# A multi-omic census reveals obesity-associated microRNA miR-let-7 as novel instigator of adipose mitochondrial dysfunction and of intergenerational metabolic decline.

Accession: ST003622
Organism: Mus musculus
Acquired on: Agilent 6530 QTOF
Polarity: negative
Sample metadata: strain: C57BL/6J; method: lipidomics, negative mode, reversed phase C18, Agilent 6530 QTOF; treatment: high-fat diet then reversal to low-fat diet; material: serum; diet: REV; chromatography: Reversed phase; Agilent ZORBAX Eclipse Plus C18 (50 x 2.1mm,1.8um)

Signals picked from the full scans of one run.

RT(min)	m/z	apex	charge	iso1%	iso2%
1.06	1097.677	1.2e4	1	62	-
1.06	1145.677	6.9e3	1	66	26
1.06	343.231	6.1e3	1	24	-
1.07	602.348	2.3e5	1	32	-
1.07	500.285	5.5e4	1	28	6
1.07	524.280	5.3e4	1	31	7
1.07	1121.677	1.3e4	1	63	25
1.07	542.339	8.1e3	-	-	-
1.08	626.348	7.5e4	1	35	9
1.08	445.202	1.9e4	-	-	-
1.08	684.351	1.1e4	1	37	-
1.08	582.288	6.5e3	-	-	-
1.08	606.286	5.8e3	-	-	-
1.08	528.311	4.3e3	-	-	-
1.08	543.337	3.3e4	1	31	7
1.08	319.229	1.9e4	1	22	9
1.08	401.230	9.4e3	-	-	-
1.08	293.181	8.3e3	-	-	-
1.08	708.352	3.6e3	1	45	-
1.09	197.157	1.5e4	1	17	-
1.09	120.042	9.3e3	-	-	-
1.09	279.162	6.4e3	1	22	-
1.09	566.344	3.7e3	1	38	-
1.09	250.149	3.5e3	-	-	-
1.10	68.999	7.7e3	-	-	-
1.11	269.216	6.3e3	-	-	-
1.13	446.206	5.2e3	-	-	-
1.13	1287.015	4.3e3	1	38	-
1.13	485.289	5.2e3	1	32	13
1.14	498.314	1.2e4	-	-	-
1.15	499.311	4.7e4	-	-	-
1.15	1073.676	4.9e3	1	55	-
1.17	718.357	5.0e3	-	-	-
1.18	223.173	2.8e4	1	16	-
1.18	305.181	8.3e3	-	-	-
1.18	636.350	3.5e4	1	34	8
1.18	480.311	1.2e4	-	-	-
1.18	1131.679	6.4e3	1	66	-
1.18	608.321	5.5e3	-	-	-
1.18	630.368	4.6e3	-	-	-
1.18	584.354	3.8e3	-	-	-
1.19	554.349	9.9e5	1	30	6
1.19	1049.678	5.2e4	1	54	19
1.19	712.342	1.0e4	1	39	-
1.19	1545.004	6.9e3	1	84	43
1.19	530.308	5.3e3	-	-	-
1.19	540.331	4.2e3	-	-	-
1.20	234.979	3.9e3	-	-	-
1.21	614.368	4.0e3	-	-	-
1.21	1099.690	3.8e3	1	66	-
1.21	481.315	3.7e3	-	-	-
1.21	502.296	3.6e3	1	29	-
1.22	455.285	4.4e4	1	25	-
1.22	1075.692	1.1e4	1	61	26
1.22	531.341	3.8e3	-	-	-
1.23	454.288	1.3e4	-	-	-
1.23	301.006	3.5e3	1	19	-
1.24	586.342	4.7e3	-	-	-
1.24	216.938	4.4e3	-	-	-
1.24	668.344	3.5e3	1	42	-
1.25	452.280	5.8e4	1	24	-
1.25	604.363	4.2e4	1	35	9
1.26	534.284	7.1e3	1	31	-
1.26	235.173	4.1e3	1	18	-
1.28	411.259	2.5e4	1	24	-
1.28	305.181	5.9e3	-	-	-
1.29	410.262	6.0e3	-	-	-
1.30	624.318	3.9e3	-	-	-
1.32	199.173	3.1e4	1	14	-
1.32	281.176	6.9e3	1	23	-
1.33	662.366	2.4e4	1	35	10
1.33	506.327	6.2e3	1	27	-
1.33	542.317	4.5e3	-	-	-
1.34	580.364	4.1e5	1	31	7
1.34	1101.708	1.1e4	1	59	25
1.34	738.352	7.2e3	1	39	-
1.34	744.369	5.6e3	1	37	17
1.37	299.262	4.5e3	1	27	-
1.38	237.189	4.5e4	1	17	3
1.38	489.280	1.4e4	1	32	9
1.38	319.195	9.7e3	1	23	-
1.39	271.231	5.8e3	1	23	-
1.39	498.291	4.3e3	-	-	-
1.42	478.296	1.3e4	1	28	-
1.45	540.367	4.5e3	1	35	-
1.48	568.360	8.8e3	1	33	-
1.51	473.285	1.3e4	1	40	11
1.53	307.192	7.9e3	1	23	-
1.54	225.189	4.4e4	1	16	-
1.56	606.378	5.2e3	1	43	-
1.61	158.978	9.8e3	-	-	-
1.62	249.189	1.1e4	1	20	-
1.64	489.279	1.3e4	1	33	8
1.65	297.246	4.3e3	-	-	-
1.72	100.936	5.4e3	-	-	-
1.73	341.272	4.8e3	1	25	-
1.76	248.964	5.1e3	-	-	-
1.83	558.335	3.9e3	-	-	-
1.84	275.204	3.7e3	1	25	-
1.85	582.380	4.6e5	1	30	6
1.85	664.382	2.8e4	1	35	9
1.85	1105.739	1.4e4	1	60	23
1.85	508.343	6.5e3	-	-	-
1.85	413.293	1.5e4	1	27	-
1.85	740.368	8.6e3	1	39	13
1.85	746.385	6.7e3	-	-	-
1.90	251.205	7.2e3	1	27	-
1.95	562.316	4.1e3	1	32	-
1.96	480.312	2.5e4	1	27	6
1.99	499.174	4.7e3	-	-	-
2.04	609.398	4.1e3	1	27	-
2.06	608.394	1.1e4	-	-	-
2.10	309.207	3.2e4	1	19	4
2.11	227.205	1.9e5	1	15	-
2.11	391.210	9.9e3	1	27	-
2.12	473.214	5.2e3	1	25	-
2.15	143.994	5.2e3	-	-	-
2.29	277.220	7.1e4	1	19	-
2.29	359.223	1.0e4	1	26	-
2.34	301.220	1.1e4	1	23	-
2.34	421.160	3.8e3	-	-	-
2.36	596.394	4.1e3	1	44	-
2.42	581.231	5.5e3	1	32	-
2.42	575.215	4.9e3	-	-	-
2.43	253.221	1.1e6	1	17	-
2.43	335.223	1.6e5	1	19	4
2.43	417.226	4.7e4	1	23	5
2.43	529.425	1.7e4	1	36	10
2.43	411.209	8.8e3	1	27	10
2.43	693.430	7.0e3	1	45	13
2.43	365.234	3.9e3	1	31	-
2.43	550.287	3.9e3	1	35	-
2.43	657.217	3.8e3	1	35	13
2.43	465.307	1.3e5	1	29	10
2.43	547.309	2.0e4	1	36	12
2.43	499.228	1.7e4	1	23	6
2.43	611.428	1.5e4	1	39	-
2.43	493.212	7.5e3	1	31	11
2.43	338.201	5.6e3	1	33	-
2.43	351.200	4.2e3	-	-	-
2.43	687.412	3.8e3	-	-	-
2.45	415.309	2.0e4	1	27	-
2.45	389.195	6.8e3	1	26	-
2.62	467.321	7.4e3	1	32	-
2.63	241.220	1.5e4	1	17	-
2.63	421.160	3.8e3	-	-	-
2.68	479.322	7.7e3	1	35	14
2.69	695.312	5.9e3	1	39	-
2.70	499.178	3.8e3	-	-	-
2.77	59.079	3.5e3	-	-	-
2.77	415.214	5.3e3	-	-	-
2.77	377.213	4.9e3	1	26	-
2.77	391.249	3.9e3	1	29	-
2.78	279.237	1.2e6	1	19	3
2.78	361.239	1.7e5	1	21	4
2.78	736.520	1.4e5	1	46	15
2.78	443.241	5.0e4	1	25	-
2.78	581.456	1.9e4	1	41	11
2.78	663.459	1.5e4	1	40	-
2.78	525.244	1.4e4	1	31	8
2.78	818.522	1.1e4	1	56	20
2.78	437.225	7.7e3	1	28	-
2.78	364.216	4.6e3	1	35	-
2.78	601.230	4.1e3	1	27	-
2.79	745.461	6.4e3	1	46	19
2.79	519.227	5.9e3	1	27	21
2.79	607.247	5.4e3	1	35	-
2.79	283.261	4.2e3	-	-	-
2.79	463.212	3.8e3	1	40	-
2.80	327.236	3.2e5	1	23	3
2.80	409.238	5.5e4	1	28	5
2.80	629.456	1.6e4	1	44	15
2.80	491.242	1.2e4	1	28	-
2.80	711.459	8.9e3	1	50	21
2.80	687.458	6.9e3	1	45	-
2.80	677.455	4.2e3	1	49	-
2.80	793.462	3.7e3	1	69	29
2.81	610.410	1.2e4	1	40	10
2.81	605.456	1.2e4	1	42	13
2.81	573.245	3.6e3	1	38	-
2.82	385.239	5.9e4	1	26	5
2.82	653.456	6.7e3	1	56	15
2.82	303.236	3.5e5	1	21	3
2.82	467.242	1.3e4	1	29	-
2.83	549.245	4.2e3	1	40	-
2.86	445.204	1.2e4	-	-	-
2.87	762.535	4.8e3	1	49	22
2.87	349.238	4.5e3	1	27	-
2.87	267.236	2.1e4	1	20	-
2.88	489.280	5.5e3	-	-	-
2.88	493.339	4.0e3	1	37	-
2.89	156.996	6.2e3	-	-	-
2.96	339.236	5.5e4	1	27	4
2.97	605.408	9.1e3	1	47	-
3.01	329.252	3.6e4	1	25	4
3.01	495.228	1.1e4	1	35	11
3.01	779.466	8.3e3	1	46	-
3.01	391.210	7.5e3	1	22	-
3.01	811.677	4.0e3	1	66	-
3.01	861.469	3.7e3	1	44	-
